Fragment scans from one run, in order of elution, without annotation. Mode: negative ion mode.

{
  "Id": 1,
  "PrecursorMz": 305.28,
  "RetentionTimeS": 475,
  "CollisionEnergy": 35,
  "peakList": [[305.38, 28], [284.33, 100], [264.41, 73], [244.38, 56], [240.42, 48], [236.44, 25], [220.45, 72], [216.57, 33], [204.66, 21], [200.39, 35], [198.95, 20], [198.34, 74], [196.27, 29], [192.23, 37], [180.44, 57], [178.38, 19], [160.48, 17], [154.42, 40]]
}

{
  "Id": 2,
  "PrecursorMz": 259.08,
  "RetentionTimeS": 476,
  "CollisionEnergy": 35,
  "peakList": [[259.27, 5], [240.45, 9], [238.46, 49], [218.36, 11], [211.87, 4], [210.23, 8], [198.62, 6], [198.23, 24], [194.27, 26], [192.28, 8], [175.14, 5], [174.29, 33], [170.28, 8], [156.25, 25], [154.42, 100], [144.70, 4], [120.60, 10], [112.42, 6]]
}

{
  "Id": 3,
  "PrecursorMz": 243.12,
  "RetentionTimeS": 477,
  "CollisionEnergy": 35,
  "peakList": [[224.50, 13], [222.46, 100], [214.22, 15], [202.69, 18], [202.15, 7], [181.37, 22], [180.34, 19], [178.08, 14], [170.29, 9], [166.50, 7], [158.40, 9], [156.32, 16], [154.20, 14], [142.25, 13], [134.21, 10], [130.30, 21], [128.38, 8], [114.31, 8]]
}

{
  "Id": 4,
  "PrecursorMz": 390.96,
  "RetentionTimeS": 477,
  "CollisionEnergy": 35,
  "peakList": [[370.40, 13], [351.84, 3], [350.46, 10], [346.61, 3], [330.48, 15], [326.43, 3], [322.38, 4], [310.45, 8], [306.40, 3], [302.40, 4], [286.28, 3], [284.45, 3], [266.31, 7], [264.51, 4], [244.31, 3], [172.24, 6], [171.40, 100], [155.36, 10]]
}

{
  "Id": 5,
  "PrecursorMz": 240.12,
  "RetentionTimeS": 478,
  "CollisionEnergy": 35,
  "peakList": [[224.52, 43], [223.13, 43], [219.34, 64], [199.48, 100], [197.52, 29], [197.07, 43], [195.63, 86], [155.44, 79], [151.63, 43]]
}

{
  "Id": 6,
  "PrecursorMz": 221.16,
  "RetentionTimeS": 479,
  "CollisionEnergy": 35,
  "peakList": [[200.47, 100], [192.47, 61], [181.30, 17], [180.22, 51], [176.38, 71], [174.24, 22], [173.04, 9], [157.11, 33], [156.24, 27], [154.78, 48], [154.31, 53], [152.27, 50], [148.33, 33], [140.49, 9], [136.26, 30], [132.24, 22], [116.32, 39], [112.24, 29]]
}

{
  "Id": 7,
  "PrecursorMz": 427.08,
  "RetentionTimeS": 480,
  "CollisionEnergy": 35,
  "peakList": [[406.36, 100], [386.47, 58], [380.79, 14], [366.47, 60], [360.46, 13], [346.39, 51], [342.44, 17], [340.57, 23], [338.39, 14], [326.36, 21], [322.54, 32], [318.37, 16], [316.70, 18], [306.56, 20], [302.40, 32], [300.48, 13], [262.37, 26], [256.27, 19]]
}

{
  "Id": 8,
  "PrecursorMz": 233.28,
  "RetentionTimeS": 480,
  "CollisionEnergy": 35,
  "peakList": [[216.26, 13], [215.15, 24], [214.22, 46], [212.63, 100], [204.44, 82], [193.06, 5], [192.24, 62], [188.49, 38], [188.08, 29], [186.35, 66], [166.61, 23], [165.92, 6], [157.44, 18], [130.13, 15], [116.33, 38]]
}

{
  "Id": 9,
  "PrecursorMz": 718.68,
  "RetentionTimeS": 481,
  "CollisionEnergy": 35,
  "peakList": [[718.68, 100], [658.56, 28], [572.57, 46], [514.54, 39], [494.50, 52], [488.45, 26], [486.44, 29], [474.51, 45], [452.16, 28], [434.29, 39], [430.45, 30], [416.34, 33], [410.40, 34], [392.51, 32], [388.31, 28], [346.56, 34], [340.54, 48], [334.56, 26]]
}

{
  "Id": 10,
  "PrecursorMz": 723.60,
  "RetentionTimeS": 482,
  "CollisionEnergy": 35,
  "peakList": [[723.25, 100], [456.79, 18], [285.84, 2], [283.61, 7], [282.62, 97]]
}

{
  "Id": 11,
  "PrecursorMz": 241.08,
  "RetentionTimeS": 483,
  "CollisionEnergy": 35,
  "peakList": [[241.22, 14], [222.38, 11], [220.20, 58], [213.56, 5], [212.55, 16], [200.50, 22], [196.45, 100], [192.60, 13], [180.18, 4], [172.20, 4], [158.38, 13], [154.27, 26], [153.78, 11], [136.30, 9], [132.35, 44], [130.25, 9], [128.39, 8], [116.38, 51]]
}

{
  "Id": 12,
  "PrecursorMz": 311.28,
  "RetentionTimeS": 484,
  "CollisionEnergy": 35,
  "peakList": [[292.45, 37], [290.36, 100], [274.40, 23], [270.32, 70], [266.37, 32], [250.44, 61], [246.21, 29], [242.55, 43], [226.46, 33], [222.48, 57], [210.46, 22], [206.42, 50], [204.47, 23], [183.43, 35], [178.59, 53], [166.38, 26], [164.54, 27], [162.32, 37]]
}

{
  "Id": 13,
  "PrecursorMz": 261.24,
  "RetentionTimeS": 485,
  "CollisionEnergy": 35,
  "peakList": [[240.35, 17], [220.32, 15], [217.11, 4], [216.37, 6], [214.57, 100], [213.56, 15], [200.87, 8], [200.17, 5], [196.51, 5], [188.25, 4], [172.29, 6], [158.04, 4], [156.33, 9], [155.25, 4], [154.22, 27], [152.23, 5], [132.48, 4], [118.24, 5]]
}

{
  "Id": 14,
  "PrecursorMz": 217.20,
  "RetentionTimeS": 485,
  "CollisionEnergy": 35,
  "peakList": [[217.44, 35], [196.46, 85], [189.46, 10], [176.20, 100], [172.23, 17], [170.40, 8], [166.49, 21], [160.47, 17], [158.46, 17], [156.30, 58], [152.94, 10], [152.18, 65], [151.26, 8], [136.22, 8], [132.40, 58], [112.33, 46], [109.97, 12], [107.95, 21]]
}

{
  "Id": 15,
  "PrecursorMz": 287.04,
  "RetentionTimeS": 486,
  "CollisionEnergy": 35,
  "peakList": [[268.71, 4], [266.30, 25], [246.42, 12], [245.80, 5], [241.30, 7], [240.42, 21], [232.33, 32], [226.32, 7], [222.16, 6], [220.62, 4], [202.41, 10], [198.22, 10], [196.28, 7], [182.35, 22], [160.57, 7], [132.38, 100], [116.30, 10], [112.40, 7]]
}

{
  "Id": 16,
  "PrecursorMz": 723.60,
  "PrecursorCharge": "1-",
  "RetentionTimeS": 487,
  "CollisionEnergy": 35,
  "peakList": [[282.66, 100]]
}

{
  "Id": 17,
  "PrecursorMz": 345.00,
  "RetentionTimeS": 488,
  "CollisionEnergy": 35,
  "peakList": [[324.38, 16], [316.60, 2], [304.40, 16], [299.33, 3], [298.48, 14], [284.52, 7], [272.52, 3], [256.49, 4], [242.25, 2], [240.73, 5], [239.34, 4], [238.50, 100], [220.62, 4], [216.58, 4], [198.63, 3], [196.32, 36], [156.31, 4], [154.30, 10]]
}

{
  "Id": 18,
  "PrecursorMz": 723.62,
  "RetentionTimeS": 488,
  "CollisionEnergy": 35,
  "peakList": [[723.25, 97], [456.73, 11], [438.84, 5], [283.36, 9], [282.65, 100]]
}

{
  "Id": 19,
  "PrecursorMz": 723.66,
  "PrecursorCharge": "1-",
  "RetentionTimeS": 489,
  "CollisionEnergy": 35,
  "peakList": [[390.62, 5], [283.77, 8], [282.64, 100]]
}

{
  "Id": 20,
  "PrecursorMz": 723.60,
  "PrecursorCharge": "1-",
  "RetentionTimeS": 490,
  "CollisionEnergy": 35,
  "peakList": [[386.78, 2], [283.70, 20], [282.67, 100]]
}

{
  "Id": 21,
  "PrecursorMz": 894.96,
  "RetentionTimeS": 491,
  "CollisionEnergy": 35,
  "peakList": [[751.86, 50], [328.46, 100]]
}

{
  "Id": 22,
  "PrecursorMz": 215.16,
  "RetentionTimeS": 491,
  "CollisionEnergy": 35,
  "peakList": [[194.24, 7], [158.62, 9], [157.53, 18], [157.16, 2], [156.43, 100], [155.35, 21], [154.27, 43], [153.18, 2], [136.01, 4]]
}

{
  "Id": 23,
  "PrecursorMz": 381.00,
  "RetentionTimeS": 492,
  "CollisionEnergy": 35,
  "peakList": [[360.55, 100], [340.33, 90], [336.58, 20], [320.41, 61], [314.61, 15], [312.39, 39], [302.28, 18], [300.42, 39], [276.44, 21], [272.12, 18], [256.36, 48], [248.30, 13], [240.49, 24], [236.40, 21], [232.36, 22], [228.49, 15], [204.49, 17], [196.53, 26]]
}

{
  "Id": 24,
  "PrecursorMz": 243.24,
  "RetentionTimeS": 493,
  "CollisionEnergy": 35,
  "peakList": [[243.28, 34], [222.35, 100], [214.20, 13], [203.22, 15], [202.46, 62], [198.44, 19], [197.40, 20], [195.00, 16], [194.38, 39], [182.09, 41], [181.35, 16], [180.44, 27], [158.21, 25], [156.23, 18], [154.31, 30], [152.21, 15], [130.25, 34], [128.41, 37]]
}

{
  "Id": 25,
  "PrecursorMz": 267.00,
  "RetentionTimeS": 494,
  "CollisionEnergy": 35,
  "peakList": [[246.41, 100], [228.46, 11], [226.45, 55], [222.53, 15], [220.44, 22], [216.25, 43], [206.25, 24], [202.49, 14], [198.51, 23], [182.36, 27], [180.48, 22], [178.36, 25], [164.41, 14], [162.16, 18], [158.40, 13], [142.17, 15], [140.29, 15], [136.38, 9]]
}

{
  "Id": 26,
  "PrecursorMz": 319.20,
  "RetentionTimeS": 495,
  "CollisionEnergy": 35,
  "peakList": [[319.19, 8], [298.27, 100], [278.31, 33], [258.67, 24], [254.45, 7], [246.46, 5], [238.32, 8], [234.39, 16], [230.45, 6], [214.40, 38], [208.36, 8], [194.36, 43], [182.31, 13], [180.57, 8], [178.32, 6], [176.42, 7], [170.42, 8], [154.40, 9]]
}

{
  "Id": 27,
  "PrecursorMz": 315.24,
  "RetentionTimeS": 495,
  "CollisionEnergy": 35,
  "peakList": [[315.38, 24], [294.39, 100], [274.42, 61], [268.50, 91], [254.32, 54], [250.56, 23], [234.51, 24], [230.51, 44], [228.32, 21], [226.41, 23], [210.91, 19], [210.26, 34], [206.62, 19], [190.51, 27], [186.48, 23], [166.42, 18], [162.23, 20], [140.29, 36]]
}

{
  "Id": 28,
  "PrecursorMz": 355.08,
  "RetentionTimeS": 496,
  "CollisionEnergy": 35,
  "peakList": [[336.42, 39], [334.42, 100], [314.35, 82], [306.48, 27], [294.46, 46], [290.24, 10], [274.32, 14], [266.37, 18], [263.16, 12], [254.32, 14], [234.07, 9], [230.48, 54], [224.39, 16], [210.45, 57], [209.72, 12], [204.06, 21], [190.33, 13], [153.25, 9]]
}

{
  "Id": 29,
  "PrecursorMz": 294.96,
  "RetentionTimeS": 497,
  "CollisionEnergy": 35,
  "peakList": [[276.12, 17], [274.48, 100], [266.35, 13], [254.34, 73], [236.54, 14], [235.77, 12], [234.36, 45], [230.30, 60], [226.43, 11], [221.94, 11], [214.23, 24], [210.54, 18], [206.25, 24], [196.69, 17], [190.45, 21], [186.26, 15], [170.43, 12], [146.27, 32]]
}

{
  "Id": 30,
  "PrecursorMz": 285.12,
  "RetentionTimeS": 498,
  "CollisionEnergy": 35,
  "peakList": [[264.35, 100], [256.30, 20], [244.36, 83], [238.52, 11], [224.21, 20], [222.54, 25], [220.40, 34], [216.27, 40], [210.47, 21], [204.18, 10], [200.33, 24], [198.58, 16], [194.43, 12], [180.47, 25], [178.17, 15], [176.32, 31], [160.38, 23], [128.52, 26]]
}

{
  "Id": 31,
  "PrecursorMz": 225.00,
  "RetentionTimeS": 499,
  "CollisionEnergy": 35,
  "peakList": [[209.40, 3], [206.49, 3], [205.01, 8], [204.36, 100], [185.13, 4], [184.21, 22], [180.36, 22], [176.14, 3], [166.13, 3], [164.53, 3], [160.54, 6], [156.43, 8], [152.33, 11], [148.26, 9], [140.35, 18], [136.31, 9], [122.18, 6], [110.29, 9]]
}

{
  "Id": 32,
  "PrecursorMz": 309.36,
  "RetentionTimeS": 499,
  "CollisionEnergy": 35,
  "peakList": [[290.79, 15], [288.48, 19], [268.28, 21], [264.38, 6], [251.37, 13], [248.38, 25], [244.51, 14], [228.07, 5], [224.38, 25], [222.53, 5], [220.41, 12], [208.54, 21], [205.42, 10], [204.33, 100], [196.33, 8], [194.65, 8], [184.12, 5], [151.40, 7]]
}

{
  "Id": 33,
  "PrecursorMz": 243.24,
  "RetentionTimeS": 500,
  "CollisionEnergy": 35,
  "peakList": [[243.54, 17], [222.35, 100], [214.44, 64], [202.43, 43], [198.43, 32], [194.48, 19], [182.31, 44], [180.49, 37], [178.62, 41], [174.22, 26], [171.36, 19], [156.14, 13], [154.12, 15], [150.12, 32], [134.18, 26], [130.29, 41], [128.37, 31], [116.39, 13]]
}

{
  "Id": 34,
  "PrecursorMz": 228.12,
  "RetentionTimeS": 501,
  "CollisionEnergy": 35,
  "peakList": [[228.32, 97], [207.29, 48], [199.62, 42], [197.34, 52], [187.24, 26], [184.42, 93], [183.60, 26], [167.64, 48], [166.53, 61], [163.66, 100], [163.10, 16], [162.30, 77], [159.17, 19], [157.13, 19], [155.06, 39], [143.19, 93], [139.37, 29]]
}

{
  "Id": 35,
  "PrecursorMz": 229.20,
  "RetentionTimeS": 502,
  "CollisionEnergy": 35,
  "peakList": [[208.44, 100], [188.34, 55], [184.55, 56], [182.96, 5], [180.24, 68], [168.56, 19], [166.20, 18], [164.47, 46], [160.58, 14], [148.47, 32], [144.30, 27], [140.31, 22], [124.54, 14], [120.38, 9], [116.23, 12]]
}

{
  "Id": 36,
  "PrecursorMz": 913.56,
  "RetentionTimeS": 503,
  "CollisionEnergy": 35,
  "peakList": [[913.37, 100], [857.33, 1], [655.04, 4], [634.92, 8], [607.08, 1], [604.95, 49], [448.78, 1], [436.67, 5], [394.92, 1], [356.77, 1], [346.62, 5], [326.52, 1], [256.27, 2]]
}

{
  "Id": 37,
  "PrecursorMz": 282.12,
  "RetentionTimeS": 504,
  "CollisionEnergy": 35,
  "peakList": [[263.19, 35], [261.24, 87], [253.35, 23], [241.36, 64], [233.20, 34], [222.68, 19], [221.43, 100], [216.48, 22], [215.47, 42], [197.24, 32], [193.55, 54], [177.24, 38], [171.57, 30], [167.23, 40], [165.18, 26], [155.44, 30], [149.51, 18], [145.44, 17]]
}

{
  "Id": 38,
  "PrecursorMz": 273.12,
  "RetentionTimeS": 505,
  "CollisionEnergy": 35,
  "peakList": [[252.39, 98], [232.40, 100], [228.42, 19], [226.43, 20], [224.53, 11], [214.53, 12], [212.43, 20], [210.49, 8], [208.34, 29], [204.32, 23], [192.52, 10], [188.29, 23], [180.30, 26], [170.42, 36], [169.14, 10], [168.34, 25], [166.87, 12], [142.40, 22]]
}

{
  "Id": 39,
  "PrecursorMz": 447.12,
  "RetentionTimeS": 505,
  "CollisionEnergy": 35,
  "peakList": [[426.51, 100], [406.45, 46], [386.48, 35], [366.37, 44], [358.42, 38], [346.45, 74], [342.50, 64], [338.49, 37], [322.42, 80], [318.43, 38], [316.69, 74], [314.28, 52], [302.47, 47], [300.38, 29], [298.12, 21], [282.52, 24], [278.37, 21], [254.38, 24]]
}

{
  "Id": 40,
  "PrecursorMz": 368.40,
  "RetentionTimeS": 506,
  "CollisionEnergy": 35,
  "peakList": [[352.71, 37], [350.84, 7], [350.41, 20], [348.35, 28], [340.26, 7], [328.41, 49], [324.64, 19], [310.59, 29], [309.29, 7], [308.43, 21], [304.58, 18], [264.11, 20], [244.42, 23], [196.99, 9], [194.40, 29], [171.54, 18], [130.90, 8], [130.18, 100]]
}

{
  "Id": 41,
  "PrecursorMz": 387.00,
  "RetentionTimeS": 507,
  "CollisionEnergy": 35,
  "peakList": [[366.46, 92], [346.47, 69], [340.58, 72], [326.50, 83], [322.41, 37], [318.60, 26], [306.48, 87], [298.19, 27], [286.43, 21], [284.50, 19], [282.41, 41], [280.46, 98], [254.42, 23], [242.42, 30], [238.37, 100], [222.31, 30], [216.25, 18], [196.45, 40]]
}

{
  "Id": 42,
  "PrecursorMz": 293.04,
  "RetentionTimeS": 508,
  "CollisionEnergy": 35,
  "peakList": [[274.36, 100], [272.36, 98], [252.50, 70], [248.54, 56], [244.42, 45], [242.48, 32], [235.43, 64], [232.35, 39], [228.44, 13], [226.20, 24], [224.37, 15], [220.63, 34], [212.51, 15], [204.71, 18], [192.53, 93], [188.39, 21], [186.51, 18], [168.13, 12]]
}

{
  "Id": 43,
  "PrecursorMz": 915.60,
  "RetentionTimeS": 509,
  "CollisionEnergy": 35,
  "peakList": [[915.37, 18], [875.94, 2], [709.01, 7], [696.97, 13], [655.05, 4], [606.91, 35], [490.78, 10], [478.72, 20], [448.63, 3], [436.60, 19], [418.38, 1], [400.68, 13], [394.71, 3], [390.24, 1], [388.67, 100], [346.60, 17], [204.60, 2]]
}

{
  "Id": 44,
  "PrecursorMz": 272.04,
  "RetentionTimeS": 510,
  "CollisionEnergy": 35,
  "peakList": [[253.24, 24], [251.39, 49], [231.49, 51], [225.43, 82], [211.41, 100], [201.47, 35], [200.78, 15], [191.38, 32], [188.38, 29], [187.29, 86], [183.42, 33], [182.86, 15], [182.26, 26], [180.39, 44], [169.41, 31], [167.37, 35], [155.40, 31], [139.08, 15]]
}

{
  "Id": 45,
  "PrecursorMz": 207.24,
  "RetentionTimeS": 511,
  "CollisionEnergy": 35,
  "peakList": [[207.40, 22], [191.56, 9], [187.20, 11], [186.47, 57], [178.45, 20], [176.36, 9], [166.41, 26], [165.91, 2], [162.34, 100], [160.20, 7], [146.14, 17], [140.46, 10], [136.17, 21], [134.34, 14], [122.28, 14], [118.44, 22]]
}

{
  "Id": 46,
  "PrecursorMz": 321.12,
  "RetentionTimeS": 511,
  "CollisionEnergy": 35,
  "peakList": [[302.28, 16], [300.47, 100], [280.23, 12], [274.26, 10], [272.55, 10], [260.28, 48], [256.24, 17], [254.39, 15], [253.81, 10], [240.25, 28], [236.34, 28], [232.15, 18], [216.37, 54], [214.27, 15], [212.36, 20], [196.42, 16], [166.32, 10], [147.33, 30]]
}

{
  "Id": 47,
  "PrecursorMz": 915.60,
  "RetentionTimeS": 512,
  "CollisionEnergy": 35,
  "peakList": [[915.41, 17], [709.07, 4], [697.10, 15], [655.00, 10], [606.97, 47], [502.79, 1], [490.74, 13], [478.72, 30], [448.61, 5], [436.67, 22], [400.56, 16], [394.69, 2], [388.62, 100], [346.62, 20]]
}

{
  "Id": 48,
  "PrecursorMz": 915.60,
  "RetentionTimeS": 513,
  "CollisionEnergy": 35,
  "peakList": [[915.35, 17], [709.09, 6], [696.97, 13], [655.06, 6], [606.96, 49], [491.51, 3], [490.69, 11], [478.68, 25], [448.63, 10], [436.69, 31], [401.82, 2], [400.67, 21], [394.62, 6], [389.70, 2], [388.59, 100], [346.71, 19], [204.59, 4]]
}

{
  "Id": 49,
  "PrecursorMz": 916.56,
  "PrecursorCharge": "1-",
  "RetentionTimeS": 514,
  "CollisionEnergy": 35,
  "peakList": [[607.90, 16], [606.86, 7], [478.87, 3], [437.54, 3], [436.51, 5], [401.76, 2], [400.51, 2], [390.36, 2], [389.65, 51], [388.60, 100], [347.69, 37], [346.69, 47], [329.45, 2], [316.59, 2], [276.32, 8], [233.04, 5], [232.15, 2], [204.57, 2]]
}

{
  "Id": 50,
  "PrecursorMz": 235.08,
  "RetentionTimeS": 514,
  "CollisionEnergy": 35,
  "peakList": [[216.49, 35], [214.43, 100], [206.49, 10], [194.44, 48], [189.87, 2], [186.32, 10], [174.50, 22], [170.35, 34], [168.26, 8], [167.18, 5], [166.24, 26], [150.26, 29], [148.21, 11], [130.30, 7], [128.19, 18], [116.28, 19], [108.32, 11]]
}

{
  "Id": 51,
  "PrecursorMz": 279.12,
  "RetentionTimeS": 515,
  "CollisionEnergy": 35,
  "peakList": [[258.46, 79], [250.63, 13], [238.29, 100], [234.23, 17], [232.38, 83], [230.33, 15], [219.32, 15], [218.24, 15], [214.72, 11], [210.39, 9], [208.55, 25], [194.70, 11], [192.72, 10], [174.60, 13], [170.74, 18], [154.39, 13], [150.22, 5], [142.36, 5]]
}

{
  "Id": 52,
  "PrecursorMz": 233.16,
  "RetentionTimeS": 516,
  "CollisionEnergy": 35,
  "peakList": [[233.52, 36], [215.25, 4], [214.30, 100], [212.48, 78], [204.02, 31], [192.25, 18], [186.22, 5], [172.13, 36], [166.31, 45], [162.51, 21], [160.41, 14], [148.38, 12], [144.18, 5], [120.31, 21]]
}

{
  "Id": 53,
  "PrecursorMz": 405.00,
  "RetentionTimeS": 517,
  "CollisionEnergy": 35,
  "peakList": [[386.54, 50], [384.44, 100], [364.41, 78], [344.41, 77], [340.55, 22], [336.33, 21], [324.38, 48], [320.54, 43], [316.43, 39], [304.39, 32], [300.30, 53], [298.15, 24], [280.49, 24], [260.53, 64], [254.36, 33], [240.39, 21], [185.43, 36], [171.37, 35]]
}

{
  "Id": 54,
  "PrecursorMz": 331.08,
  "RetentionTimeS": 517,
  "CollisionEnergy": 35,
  "peakList": [[312.32, 15], [310.45, 100], [302.52, 8], [291.31, 8], [290.39, 29], [270.26, 14], [266.69, 10], [250.25, 16], [246.49, 8], [242.38, 9], [241.95, 7], [238.42, 9], [226.53, 14], [222.56, 13], [216.41, 14], [206.40, 17], [198.40, 14], [160.46, 8]]
}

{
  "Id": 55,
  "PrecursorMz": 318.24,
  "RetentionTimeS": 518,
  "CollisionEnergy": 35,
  "peakList": [[318.45, 44], [298.29, 22], [297.21, 11], [277.82, 7], [271.92, 4], [257.38, 5], [254.18, 4], [241.80, 4], [237.34, 7], [235.52, 11], [233.64, 6], [232.54, 4], [218.50, 6], [211.20, 14], [181.98, 13], [171.40, 4], [144.25, 100], [100.20, 25]]
}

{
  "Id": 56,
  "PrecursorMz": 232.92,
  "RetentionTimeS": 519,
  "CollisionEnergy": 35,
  "peakList": [[214.37, 100], [212.33, 23], [204.59, 13], [204.07, 24], [192.61, 14], [190.80, 7], [188.14, 3], [187.20, 8], [186.16, 6], [172.35, 41], [166.73, 6], [164.41, 32], [116.35, 14]]
}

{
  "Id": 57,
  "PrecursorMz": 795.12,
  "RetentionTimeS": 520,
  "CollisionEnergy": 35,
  "peakList": [[794.80, 100], [774.60, 41], [734.74, 59], [714.62, 53], [694.69, 37], [674.57, 39], [628.66, 47], [590.53, 70], [586.66, 37], [544.29, 39], [528.48, 47], [506.40, 32], [504.35, 34], [428.51, 32], [400.54, 67], [380.49, 34], [354.60, 36], [310.41, 96]]
}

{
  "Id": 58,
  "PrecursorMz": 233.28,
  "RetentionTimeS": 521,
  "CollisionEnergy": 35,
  "peakList": [[233.53, 31], [215.38, 13], [214.16, 100], [213.15, 11], [212.44, 65], [204.32, 10], [187.95, 6], [186.38, 55], [172.30, 27], [166.32, 41], [164.31, 44], [162.63, 17], [160.66, 12]]
}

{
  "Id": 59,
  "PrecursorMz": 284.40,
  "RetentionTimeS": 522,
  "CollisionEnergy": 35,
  "peakList": [[284.38, 100], [264.34, 42], [255.96, 10], [244.31, 64], [236.42, 10], [224.34, 23], [222.39, 10], [220.41, 16], [217.98, 12], [216.55, 24], [200.30, 15], [196.49, 17], [180.41, 23], [178.49, 16], [160.31, 8], [154.32, 17], [152.45, 13], [116.27, 11]]
}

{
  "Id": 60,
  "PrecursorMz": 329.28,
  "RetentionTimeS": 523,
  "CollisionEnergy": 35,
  "peakList": [[329.45, 28], [310.42, 13], [308.37, 100], [288.36, 37], [284.53, 13], [268.34, 14], [260.47, 19], [248.35, 20], [244.48, 15], [242.27, 17], [232.28, 19], [224.26, 21], [204.44, 46], [184.20, 14], [180.72, 11], [174.34, 16], [164.26, 15], [144.40, 22]]
}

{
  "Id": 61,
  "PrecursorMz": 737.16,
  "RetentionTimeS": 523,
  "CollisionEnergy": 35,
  "peakList": [[696.63, 38], [656.62, 51], [592.53, 37], [572.55, 47], [552.58, 90], [536.52, 31], [532.42, 49], [512.50, 31], [492.44, 58], [476.53, 31], [468.46, 64], [464.59, 31], [436.32, 100], [390.67, 47], [388.44, 46], [374.26, 40], [364.34, 47], [324.24, 46]]
}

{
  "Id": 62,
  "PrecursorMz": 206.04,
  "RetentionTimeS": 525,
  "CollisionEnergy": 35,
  "peakList": [[190.35, 11], [185.30, 44], [178.96, 7], [178.39, 12], [177.37, 36], [175.19, 20], [165.34, 29], [163.31, 9], [161.45, 100], [160.68, 16], [159.14, 4], [149.35, 9], [148.35, 19], [147.53, 15], [145.26, 10], [141.35, 16], [121.30, 15], [120.38, 12]]
}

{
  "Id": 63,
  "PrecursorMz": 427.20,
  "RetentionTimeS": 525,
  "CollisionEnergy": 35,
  "peakList": [[406.49, 100], [386.39, 66], [380.30, 12], [366.26, 72], [358.27, 19], [346.75, 38], [322.27, 56], [298.17, 38], [215.10, 25]]
}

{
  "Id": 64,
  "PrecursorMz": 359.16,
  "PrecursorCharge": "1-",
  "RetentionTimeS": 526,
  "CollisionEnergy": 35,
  "peakList": [[356.58, 100], [342.68, 39], [338.61, 55], [318.56, 66], [310.59, 21], [298.24, 29], [294.81, 4], [290.36, 11], [274.32, 6], [258.28, 11], [255.70, 17], [254.39, 32], [250.17, 8], [232.11, 19], [212.05, 6], [184.18, 5], [182.23, 5], [174.68, 13]]
}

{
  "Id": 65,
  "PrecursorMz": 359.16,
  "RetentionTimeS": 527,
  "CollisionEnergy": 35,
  "peakList": [[342.72, 5], [338.48, 100], [318.49, 60], [312.36, 5], [298.26, 40], [294.19, 14], [274.20, 42], [270.65, 48], [270.20, 5], [265.29, 4], [255.21, 10], [254.42, 47], [250.66, 35], [232.20, 33]]
}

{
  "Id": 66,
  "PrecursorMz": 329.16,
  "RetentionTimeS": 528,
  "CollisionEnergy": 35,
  "peakList": [[308.46, 100], [288.41, 44], [284.52, 10], [282.44, 26], [268.41, 21], [248.48, 18], [242.38, 10], [240.35, 12], [224.28, 10], [222.45, 15], [220.54, 11], [204.12, 4], [198.78, 20], [164.22, 19], [162.66, 10], [146.52, 11], [132.30, 11], [112.31, 15]]
}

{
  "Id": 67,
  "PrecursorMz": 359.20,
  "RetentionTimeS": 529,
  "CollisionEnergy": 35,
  "peakList": [[356.77, 21], [338.45, 71], [318.57, 68], [316.28, 7], [314.40, 62], [312.70, 35], [298.21, 79], [260.18, 6], [254.32, 100], [228.28, 7], [142.09, 15]]
}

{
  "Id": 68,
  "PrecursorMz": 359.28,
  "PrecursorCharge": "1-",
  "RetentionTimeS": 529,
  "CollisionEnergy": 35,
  "peakList": [[359.61, 65], [356.52, 100], [342.49, 24], [340.00, 9], [338.55, 17], [330.79, 2], [320.38, 4], [318.71, 8], [318.29, 7], [312.36, 5], [310.28, 6], [297.99, 2], [277.95, 7], [255.00, 9], [254.16, 2], [232.05, 4], [206.08, 2], [166.15, 4]]
}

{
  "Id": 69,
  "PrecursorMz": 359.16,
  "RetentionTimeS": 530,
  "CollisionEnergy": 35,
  "peakList": [[340.17, 40], [338.47, 75], [318.42, 58], [316.35, 4], [312.69, 31], [298.22, 100], [270.30, 3], [254.40, 93]]
}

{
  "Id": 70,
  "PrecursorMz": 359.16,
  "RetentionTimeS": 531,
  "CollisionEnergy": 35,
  "peakList": [[338.47, 68], [318.62, 100], [310.32, 8], [298.38, 57], [290.24, 19], [274.20, 47], [254.26, 45]]
}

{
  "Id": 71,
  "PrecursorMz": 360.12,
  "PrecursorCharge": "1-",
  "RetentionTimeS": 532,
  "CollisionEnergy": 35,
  "peakList": [[357.64, 100], [353.41, 6], [343.76, 13], [339.50, 27], [320.31, 2], [319.12, 22], [299.34, 8], [278.70, 4], [277.98, 2], [277.20, 6], [275.19, 7], [260.22, 1], [144.16, 3]]
}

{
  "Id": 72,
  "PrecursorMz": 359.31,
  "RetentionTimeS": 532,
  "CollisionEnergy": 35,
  "peakList": [[356.50, 100], [338.52, 67], [318.30, 82], [316.68, 18], [313.07, 12], [310.23, 18], [298.35, 14], [254.23, 12]]
}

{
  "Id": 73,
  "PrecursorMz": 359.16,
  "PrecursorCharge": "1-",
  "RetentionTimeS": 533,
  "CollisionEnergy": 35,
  "peakList": [[356.57, 100], [342.65, 29], [338.73, 4], [338.31, 5], [297.86, 11], [278.42, 10], [276.13, 12], [273.99, 3], [252.29, 2], [242.19, 3], [234.24, 8], [232.12, 24], [216.75, 1]]
}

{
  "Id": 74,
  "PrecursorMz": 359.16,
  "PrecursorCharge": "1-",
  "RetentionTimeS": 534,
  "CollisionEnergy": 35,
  "peakList": [[356.53, 100], [342.61, 35], [338.46, 29], [322.34, 2], [318.44, 24], [310.28, 6], [298.22, 12], [276.18, 16], [274.59, 28], [254.42, 26], [206.06, 2], [203.92, 2]]
}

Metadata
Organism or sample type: Mus musculus
MS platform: ABI Sciex 5500 QTrap
Time: embryonic day 18.5
Method: EMS with IDA, negative mode, C18
Material: embryonic eye lens
Genotype: Gpx4 knockout
Sample: chromatography: Reversed phase; Thermo Accucore C18 (100 x 4.6mm, 2um); sample source: Eye lens tissue
Data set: Deficiency in glutathione peroxidase 4 (GPX4) results in abnormal lens development and newborn cataract
